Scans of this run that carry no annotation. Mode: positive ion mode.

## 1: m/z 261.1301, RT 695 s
80.9474 : 0.06
107.0487 : 0.10
140.9830 : 0.05
175.1151 : 0.12
176.1398 : 0.07
201.0925 : 0.14
218.8358 : 0.10
228.0925 : 0.10
245.1513 : 0.11
261.1301 : 1.00

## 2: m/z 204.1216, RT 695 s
83.0532 : 0.38
114.9829 : 0.34
134.9993 : 0.50
136.1586 : 0.71
144.0966 : 0.45
145.9635 : 0.43
162.9100 : 1.00
178.8620 : 0.38

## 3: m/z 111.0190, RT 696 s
78.9975 : 0.92
79.0317 : 0.06
79.9957 : 0.56
83.9953 : 0.33
88.0043 : 0.90
89.0023 : 0.37
91.0078 : 0.17
92.0065 : 0.09
93.0042 : 0.18
97.0089 : 1.00
98.0078 : 0.12
100.0151 : 0.21
109.0128 : 0.16

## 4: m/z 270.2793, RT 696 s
85.1025 : 0.16
95.0870 : 0.05
99.9784 : 0.06
135.0047 : 0.07
195.1392 : 0.08
197.1071 : 0.06
270.2822 : 1.00

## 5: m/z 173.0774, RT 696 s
87.0438 : 0.08
131.0645 : 0.07
132.0951 : 0.09
133.9287 : 0.12
152.9678 : 0.06
173.0772 : 1.00

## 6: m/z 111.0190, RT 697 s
78.9977 : 0.08
83.9956 : 0.07
88.0034 : 1.00
91.0028 : 0.10
92.9020 : 0.05
97.0080 : 0.39
98.0039 : 0.13
100.0135 : 0.26
106.0101 : 0.08
108.1002 : 0.05
109.0145 : 0.13
111.0179 : 0.05

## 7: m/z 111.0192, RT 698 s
78.9948 : 0.17
82.0227 : 0.11
88.0038 : 1.00
88.9940 : 0.14
93.0029 : 0.09
97.0090 : 0.54
97.9970 : 0.08
100.0125 : 0.26
101.0112 : 0.08
108.9907 : 0.05

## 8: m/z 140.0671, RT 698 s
79.0210 : 0.08
96.0782 : 0.08
101.9482 : 0.12
112.9626 : 0.08
116.9706 : 0.23
126.9670 : 0.04
140.0658 : 1.00

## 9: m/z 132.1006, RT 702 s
79.0006 : 0.04
86.0740 : 0.10
86.0946 : 1.00
90.9778 : 0.07
110.0094 : 0.06
121.9659 : 0.06
127.9735 : 0.08
132.1012 : 0.89

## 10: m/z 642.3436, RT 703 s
126.0521 : 0.13
138.0552 : 0.09
144.0617 : 0.09
182.8823 : 0.05
184.9951 : 0.04
186.0765 : 0.17
188.9675 : 0.06
199.9835 : 0.04
201.9890 : 0.08
204.0853 : 0.32
205.0758 : 0.05
218.9790 : 0.05
236.9898 : 0.07
260.0099 : 0.04
264.2686 : 0.48
265.2720 : 0.07
276.0012 : 0.06
278.9978 : 0.15
280.9947 : 0.05
282.2792 : 0.07
320.0234 : 0.07
334.0224 : 0.06
339.2081 : 0.04
366.1437 : 0.05
383.0252 : 0.08
422.0558 : 0.05
520.5220 : 0.10
642.3444 : 1.00

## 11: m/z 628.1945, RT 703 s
207.0324 : 0.20
223.0625 : 0.67
224.0647 : 0.10
225.0412 : 0.32
226.0418 : 0.07
265.0204 : 0.06
266.9966 : 0.23
281.0525 : 0.20
282.0482 : 0.09
283.0381 : 0.05
285.0101 : 0.24
297.0801 : 0.21
298.0836 : 0.06
299.0627 : 0.28
300.0639 : 0.08
341.0162 : 0.09
355.0688 : 0.67
356.0692 : 0.37
357.0682 : 0.15
359.0267 : 0.13
360.0244 : 0.05
371.1006 : 1.00
372.0997 : 0.44
373.0974 : 0.20
429.0930 : 0.05
445.1205 : 0.33
446.1230 : 0.09
447.1248 : 0.07

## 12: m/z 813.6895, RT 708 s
124.9997 : 0.03
184.0728 : 1.00
185.0766 : 0.04
627.5333 : 0.03
629.5473 : 0.04
810.5260 : 0.02
810.5999 : 0.10
811.6155 : 0.05
813.6874 : 0.12

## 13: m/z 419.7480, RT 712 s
83.0846 : 0.22
85.0982 : 0.22
97.0913 : 0.23
163.0135 : 0.67
169.0136 : 0.26
170.9997 : 0.32
179.9058 : 0.22
180.9990 : 0.42
182.9921 : 0.37
184.0741 : 1.00
184.9779 : 0.24
196.9825 : 0.27
197.0123 : 0.27
203.0147 : 0.35
204.0141 : 0.24
207.0692 : 0.24
219.0351 : 0.28
229.0383 : 0.23
232.0623 : 0.26
238.9281 : 0.23
263.0521 : 0.26
270.9742 : 0.24
281.2176 : 0.25
311.1484 : 0.27
333.9106 : 0.25
337.1717 : 0.26
361.1561 : 0.55
362.1788 : 0.78

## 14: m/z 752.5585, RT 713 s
95.0859 : 0.19
119.0833 : 0.15
121.1010 : 0.15
135.1187 : 0.15
155.0094 : 0.12
161.1077 : 0.11
177.1137 : 0.13
184.0730 : 0.82
203.1790 : 0.23
277.1236 : 0.10
361.2715 : 0.96
362.2743 : 0.21
364.2628 : 0.11
387.2915 : 0.23
390.2775 : 0.24
392.2884 : 0.26
392.3272 : 0.11
573.4771 : 0.17
578.5173 : 0.17
608.5156 : 0.11
609.5098 : 0.17
611.5369 : 0.18
612.5414 : 0.13
695.4681 : 0.24
696.4651 : 0.11
748.6196 : 0.11
750.5542 : 0.66
752.5599 : 1.00

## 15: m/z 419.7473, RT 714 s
86.0934 : 0.33
115.0765 : 0.22
124.9990 : 0.45
157.0172 : 0.28
169.0130 : 0.25
177.0254 : 0.23
179.0330 : 0.24
181.0239 : 0.26
184.0716 : 0.63
204.0114 : 0.24
209.0806 : 0.23
211.0250 : 0.27
213.0231 : 0.43
221.0197 : 0.24
221.0550 : 0.25
223.0182 : 0.36
234.0133 : 0.24
235.0014 : 0.24
240.1006 : 0.30
243.0485 : 0.24
247.0206 : 0.29
301.0798 : 0.26
321.1140 : 0.26
344.6728 : 0.24
358.1721 : 0.33
361.1672 : 1.00
363.1536 : 0.26
398.2057 : 0.24

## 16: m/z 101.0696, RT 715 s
84.9948 : 0.14
88.9999 : 0.06
98.0055 : 0.13
101.0695 : 1.00

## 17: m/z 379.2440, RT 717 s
101.0656 : 0.10
108.1471 : 0.11
118.9175 : 0.08
176.0896 : 0.12
177.0181 : 0.13
184.0708 : 1.00
185.0712 : 0.10
197.0467 : 0.09
197.1341 : 0.10
198.9356 : 0.10
222.0431 : 0.08
223.0415 : 0.08
224.1941 : 0.08
243.0138 : 0.08
251.0944 : 0.08
251.1203 : 0.29
252.1019 : 0.09
270.0095 : 0.23
271.0152 : 0.09
276.0153 : 0.10
296.0147 : 0.12
319.1674 : 0.09
321.1819 : 0.09
356.7335 : 0.09
361.3021 : 0.08
370.2382 : 0.13
371.7387 : 0.12
372.2268 : 0.15

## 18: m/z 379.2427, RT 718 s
93.0725 : 0.10
113.0613 : 0.07
124.9994 : 0.13
151.1029 : 0.10
167.0374 : 0.11
181.0544 : 0.09
184.0717 : 1.00
185.0722 : 0.07
192.1583 : 0.08
193.1768 : 0.08
197.0354 : 0.08
220.0597 : 0.15
223.1174 : 0.09
224.0508 : 0.07
224.9609 : 0.12
230.0988 : 0.08
231.0446 : 0.10
239.9912 : 0.08
246.2226 : 0.08
251.1100 : 0.09
260.2317 : 0.08
302.0558 : 0.08
314.1374 : 0.08
349.7054 : 0.08
371.2292 : 0.15
371.7239 : 0.10
377.2055 : 0.10
379.2468 : 0.53

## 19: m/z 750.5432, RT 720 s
85.1036 : 0.10
86.0939 : 0.08
91.0520 : 0.08
101.0694 : 0.07
107.0841 : 0.10
121.1013 : 0.07
146.9817 : 0.37
184.0712 : 1.00
185.0768 : 0.11
294.3103 : 0.07
361.2693 : 0.42
362.2712 : 0.10
387.2916 : 0.19
390.2790 : 0.16
484.2862 : 0.07
549.4912 : 0.14
571.4686 : 0.23
606.5571 : 0.17
609.5338 : 0.16
610.5287 : 0.08
611.5482 : 0.09
695.4647 : 0.19
697.4930 : 0.12
747.5375 : 0.08
747.6061 : 0.08
748.5373 : 0.17
748.5930 : 0.14
750.5482 : 0.92

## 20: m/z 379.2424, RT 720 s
102.0878 : 0.11
133.0979 : 0.10
152.9674 : 0.17
164.1430 : 0.12
178.1395 : 0.16
184.0733 : 0.65
206.1971 : 0.16
217.0132 : 0.11
224.0523 : 0.17
224.8640 : 0.10
224.9511 : 0.11
237.9927 : 0.14
238.0681 : 0.11
251.1229 : 0.41
259.9912 : 0.11
260.0206 : 0.12
260.2358 : 0.20
295.9425 : 0.11
319.1040 : 0.12
324.1717 : 0.11
335.1899 : 0.16
335.8302 : 0.11
368.6991 : 0.12
370.2129 : 0.13
370.2405 : 0.39
370.7384 : 0.19
371.2361 : 0.37
379.2429 : 1.00

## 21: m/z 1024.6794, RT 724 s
184.0698 : 0.05
252.2677 : 0.10
256.2656 : 0.03
264.2298 : 0.03
264.2686 : 1.00
265.2722 : 0.21
266.2759 : 0.03
282.2791 : 0.15
283.2834 : 0.04
305.9765 : 0.06
502.5017 : 0.21
503.4981 : 0.04
520.5081 : 0.71
521.5112 : 0.33
522.5146 : 0.06
538.5200 : 0.23
539.5229 : 0.07
682.5604 : 0.04
700.5480 : 0.04
723.5469 : 0.03
745.4865 : 0.03
844.6075 : 0.09
845.6152 : 0.03
857.4573 : 0.04
863.6214 : 0.03
1006.6761 : 0.16
1007.6729 : 0.18
1024.6700 : 0.12

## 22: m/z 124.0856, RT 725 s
80.0488 : 0.02
116.9681 : 0.02
124.0863 : 1.00

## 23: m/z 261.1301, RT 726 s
117.9515 : 0.10
143.0743 : 0.07
160.0760 : 0.10
165.0902 : 0.10
179.1046 : 0.07
179.9674 : 0.05
210.1626 : 0.10
243.8821 : 0.11
261.1322 : 1.00

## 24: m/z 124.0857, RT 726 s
79.0818 : 0.03
116.9760 : 0.02
124.0851 : 1.00

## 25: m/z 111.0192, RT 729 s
78.9972 : 0.20
88.0045 : 1.00
88.9957 : 0.22
91.0101 : 0.20
97.0077 : 0.67
98.0021 : 0.55
109.0228 : 0.20

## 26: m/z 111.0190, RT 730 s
88.0013 : 0.59
91.0032 : 0.14
96.9901 : 0.19
97.0113 : 0.91
98.0001 : 0.28
100.0112 : 1.00
106.0119 : 0.21
107.0129 : 0.32
109.0170 : 0.28
111.0202 : 0.52

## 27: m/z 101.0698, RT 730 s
79.9972 : 0.11
101.0706 : 1.00

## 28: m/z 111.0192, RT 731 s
78.9986 : 0.19
88.0026 : 1.00
97.0117 : 0.61
97.9984 : 0.27
100.0142 : 0.44
101.0101 : 0.41
109.0165 : 0.34

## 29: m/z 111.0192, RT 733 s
78.9962 : 0.18
84.9925 : 0.19
88.0031 : 1.00
93.0013 : 0.18
97.0101 : 0.79
98.9127 : 0.13
100.0094 : 0.33
106.0134 : 0.20
109.0186 : 0.24

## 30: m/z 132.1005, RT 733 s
86.0964 : 0.68
87.9720 : 0.08
88.0017 : 0.07
89.0030 : 0.06
97.0110 : 0.06
100.9517 : 0.03
101.0111 : 0.06
111.0190 : 0.19
115.9576 : 0.06
117.9574 : 0.06
121.9637 : 0.19
124.9668 : 0.06
132.1014 : 1.00

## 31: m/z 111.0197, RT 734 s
78.9972 : 0.87
88.0047 : 1.00
89.0022 : 0.33
91.0414 : 0.33
97.0091 : 0.50
109.0198 : 0.65

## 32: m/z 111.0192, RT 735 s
78.9977 : 0.57
87.9541 : 0.44
88.0034 : 0.68
88.1016 : 0.33
89.0019 : 0.31
91.1240 : 0.23
92.0686 : 0.15
92.9459 : 0.26
93.9969 : 0.34
97.0095 : 1.00
98.0071 : 0.31
100.0120 : 1.00
107.0026 : 0.42

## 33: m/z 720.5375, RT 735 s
86.0946 : 0.02
117.0888 : 0.01
124.9980 : 0.03
157.1181 : 0.01
184.0717 : 0.15
200.1098 : 0.02
234.8341 : 0.01
264.2712 : 0.01
333.2285 : 0.01
461.2242 : 0.01
478.3228 : 0.01
478.3463 : 0.01
495.2759 : 0.02
540.4719 : 0.02
591.4585 : 0.01
607.3742 : 0.02
663.4689 : 0.02
664.4636 : 0.02
676.3187 : 0.01
700.8679 : 0.02
702.0955 : 0.01
717.1169 : 0.01
717.3765 : 0.01
717.4659 : 0.03
717.5500 : 0.01
717.7643 : 0.01
718.0691 : 0.01
720.5361 : 1.00

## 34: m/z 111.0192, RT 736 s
78.9953 : 0.09
79.9964 : 0.27
88.0036 : 1.00
91.0098 : 0.33
97.0092 : 0.58
100.0158 : 0.41
101.0113 : 0.11
106.0150 : 0.60
106.9999 : 0.25
109.0167 : 0.49

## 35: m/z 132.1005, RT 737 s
85.9636 : 0.05
86.0951 : 1.00
87.0926 : 0.07
90.0536 : 0.09
97.0077 : 0.08
111.0222 : 0.26
121.9648 : 0.18
132.1007 : 0.80

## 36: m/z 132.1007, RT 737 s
86.0951 : 0.93
87.0937 : 0.07
88.0054 : 0.05
91.0096 : 0.04
97.0076 : 0.08
107.1279 : 0.02
109.0165 : 0.09
111.0173 : 0.17
112.0193 : 0.07
115.9597 : 0.02
120.0251 : 0.05
121.9665 : 0.08
132.1003 : 1.00

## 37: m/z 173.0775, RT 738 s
87.0446 : 0.10
130.0569 : 0.07
133.9287 : 0.14
169.9265 : 0.05
173.0784 : 1.00

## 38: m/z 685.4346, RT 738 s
87.0454 : 0.02
89.0582 : 0.02
125.0011 : 0.04
153.0892 : 0.02
166.0894 : 0.02
184.0721 : 0.46
185.1333 : 0.02
189.0957 : 0.03
191.0338 : 0.02
195.0973 : 0.02
206.1420 : 0.02
229.1366 : 0.04
253.1092 : 0.02
261.1746 : 0.02
262.1727 : 0.02
276.0068 : 0.02
361.2671 : 0.02
429.0991 : 0.03
515.3112 : 0.02
547.5110 : 0.02
567.6791 : 0.02
571.3810 : 0.03
607.4558 : 0.03
665.4642 : 0.04
682.5829 : 0.03
683.1334 : 0.02
683.3312 : 0.02
685.4371 : 1.00

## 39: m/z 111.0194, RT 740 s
78.9979 : 0.50
97.0084 : 0.29
106.0143 : 1.00
109.0180 : 0.74

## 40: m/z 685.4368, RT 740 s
81.0305 : 0.02
101.0716 : 0.02
118.0943 : 0.02
145.0801 : 0.02
151.1156 : 0.01
168.9245 : 0.01
183.8984 : 0.03
184.0730 : 0.44
189.0682 : 0.02
234.0281 : 0.01
288.1870 : 0.02
289.1535 : 0.02
291.8584 : 0.02
337.1839 : 0.02
349.1959 : 0.02
361.2705 : 0.02
373.0701 : 0.02
442.4884 : 0.01
552.3465 : 0.01
637.3274 : 0.03
640.0598 : 0.02
665.4509 : 0.03
666.2687 : 0.02
666.4646 : 0.02
682.3887 : 0.02
682.4695 : 0.03
682.7469 : 0.02
685.4383 : 1.00

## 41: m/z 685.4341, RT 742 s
87.0448 : 0.01
124.9975 : 0.03
155.1768 : 0.02
184.0715 : 0.57
185.0751 : 0.05
217.1354 : 0.01
224.0777 : 0.01
227.2239 : 0.01
239.1068 : 0.01
250.1431 : 0.02
299.0038 : 0.01
300.3120 : 0.01
334.1996 : 0.01
343.0094 : 0.01
372.1008 : 0.02
377.0971 : 0.01
430.0889 : 0.02
439.0364 : 0.02
475.2882 : 0.01
553.3334 : 0.02
608.3813 : 0.02
608.4411 : 0.01
610.3719 : 0.01
621.5013 : 0.02
642.2731 : 0.01
665.4659 : 0.02
685.4355 : 1.00

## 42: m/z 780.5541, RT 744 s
86.0959 : 0.05
124.9974 : 0.03
146.9811 : 0.30
184.0728 : 0.67
185.0764 : 0.04
465.2362 : 0.02
556.5285 : 0.02
575.5045 : 0.10
576.5124 : 0.02
577.5200 : 0.04
597.4846 : 0.24
598.4902 : 0.07
599.5083 : 0.04
721.4819 : 0.17
722.4799 : 0.07
723.4971 : 0.06
724.5107 : 0.03
777.5273 : 0.02
778.3693 : 0.01
778.5544 : 0.06
780.5544 : 1.00

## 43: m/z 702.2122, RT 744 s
167.0530 : 0.06
184.0724 : 1.00
207.0331 : 0.11
223.0626 : 0.33
225.0403 : 0.22
266.9984 : 0.13
281.0538 : 0.16
283.0406 : 0.06
285.0089 : 0.23
297.0818 : 0.15
299.0581 : 0.22
301.0547 : 0.07
341.0166 : 0.19
355.0692 : 0.31
356.0743 : 0.11
359.0251 : 0.12
361.0213 : 0.09
371.1006 : 0.56
372.1010 : 0.27
373.1011 : 0.20
429.0927 : 0.29
430.0902 : 0.08
445.1191 : 0.42
446.1161 : 0.13
447.1122 : 0.12
519.1376 : 0.07
698.9624 : 0.07
702.2145 : 0.07

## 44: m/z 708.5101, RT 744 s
86.0931 : 0.09
184.0730 : 0.40
185.0765 : 0.11
225.0607 : 0.09
282.0485 : 0.08
283.0449 : 0.08
327.0875 : 0.08
355.0759 : 0.11
372.0991 : 0.16
374.1100 : 0.10
383.1406 : 0.10
439.1944 : 0.21
495.2672 : 0.35
496.2688 : 0.23
497.2693 : 0.08
551.3284 : 0.46
552.3304 : 0.11
607.3922 : 0.52
608.3903 : 0.21
663.4539 : 0.77
664.4529 : 0.37
665.4578 : 0.14
705.4708 : 0.18
705.5807 : 0.09
706.4841 : 0.18
706.5401 : 0.16
706.7905 : 0.11
708.5118 : 1.00

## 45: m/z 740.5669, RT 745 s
83.0602 : 0.01
164.0064 : 0.01
184.0720 : 0.15
185.0748 : 0.01
203.0565 : 0.01
281.6963 : 0.01
325.2184 : 0.02
365.1504 : 0.01
366.3491 : 0.01
439.2146 : 0.01
450.4838 : 0.01
560.2679 : 0.01
597.4807 : 0.02
598.4911 : 0.01
603.5372 : 0.01
604.5388 : 0.01
621.3995 : 0.01
649.3889 : 0.01
731.3705 : 0.01
736.4920 : 0.01
736.9917 : 0.01
737.2563 : 0.01
737.4921 : 0.01
737.5638 : 0.04
737.6500 : 0.02
738.2678 : 0.01
738.5513 : 0.02
740.5665 : 1.00

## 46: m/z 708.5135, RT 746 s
184.0721 : 0.57
186.0764 : 0.09
251.0464 : 0.08
285.2415 : 0.06
304.0304 : 0.08
329.0951 : 0.09
383.1357 : 0.34
384.1575 : 0.13
439.2027 : 0.39
440.2265 : 0.08
495.2654 : 0.70
496.2701 : 0.21
551.3267 : 0.70
552.3296 : 0.18
553.3406 : 0.10
571.4648 : 0.14
607.3904 : 0.78
608.3985 : 0.24
652.4561 : 0.07
663.4527 : 0.87
664.4585 : 0.20
665.4639 : 0.11
705.4897 : 0.14
705.5877 : 0.08
706.4680 : 0.14
706.5500 : 0.11
706.7776 : 0.20
708.5191 : 1.00

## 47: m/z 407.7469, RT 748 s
112.9813 : 0.19
113.0963 : 0.24
135.0185 : 0.24
141.0127 : 0.25
162.9058 : 0.23
167.0422 : 0.22
168.0735 : 0.22
169.0046 : 0.46
181.0184 : 0.19
184.0757 : 0.22
189.0066 : 0.23
236.9313 : 0.23
239.0554 : 0.23
245.0733 : 0.27
293.0631 : 0.30
314.0201 : 0.26
331.1857 : 0.32
334.1649 : 0.21
335.8178 : 0.30
337.1629 : 1.00
339.1619 : 0.48
349.1805 : 0.30
364.1935 : 0.29
378.2068 : 0.26
405.1761 : 0.23
405.2228 : 0.32
405.2837 : 0.24
407.7471 : 0.34

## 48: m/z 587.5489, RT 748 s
101.0681 : 0.01
111.0025 : 0.01
120.0907 : 0.01
169.0734 : 0.01
177.1297 : 0.01
197.0784 : 0.01
241.1865 : 0.02
268.8121 : 0.01
323.2119 : 0.01
330.1436 : 0.01
348.1370 : 0.01
363.1736 : 0.01
365.1449 : 0.01
373.1749 : 0.01
504.1485 : 0.01
517.1879 : 0.01
561.6504 : 0.01
573.5199 : 0.01
579.4313 : 0.01
583.0543 : 0.01
584.3723 : 0.01
585.4095 : 0.02
585.4487 : 0.01
585.5308 : 0.01
587.5474 : 1.00

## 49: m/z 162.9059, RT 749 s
83.0591 : 0.83
111.0030 : 0.75
116.9691 : 0.61
136.9848 : 0.61
137.1057 : 1.00

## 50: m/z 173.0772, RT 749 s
114.0886 : 0.12
130.0608 : 0.29
133.9334 : 0.05
135.1029 : 0.11
151.9399 : 0.13
173.0788 : 1.00

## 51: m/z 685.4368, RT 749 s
81.0310 : 0.02
127.0399 : 0.02
184.0728 : 0.19
238.2513 : 0.08
239.2536 : 0.03
250.2513 : 0.88
251.2573 : 0.13
252.2652 : 0.02
256.2601 : 0.03
264.2705 : 0.08
268.2621 : 0.12
282.2865 : 0.03
476.4846 : 0.03
488.4946 : 0.02
489.4832 : 0.02
490.5057 : 0.02
506.4955 : 0.22
507.4995 : 0.09
524.5125 : 0.04
525.4979 : 0.03
547.4652 : 0.02
612.4150 : 0.02
668.5446 : 0.21
669.5577 : 0.09
670.5544 : 0.08
683.5118 : 0.05
685.4369 : 1.00

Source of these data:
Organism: Mus musculus
Mass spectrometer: maXis
Sample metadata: health: autism spectrum disorder model
Project: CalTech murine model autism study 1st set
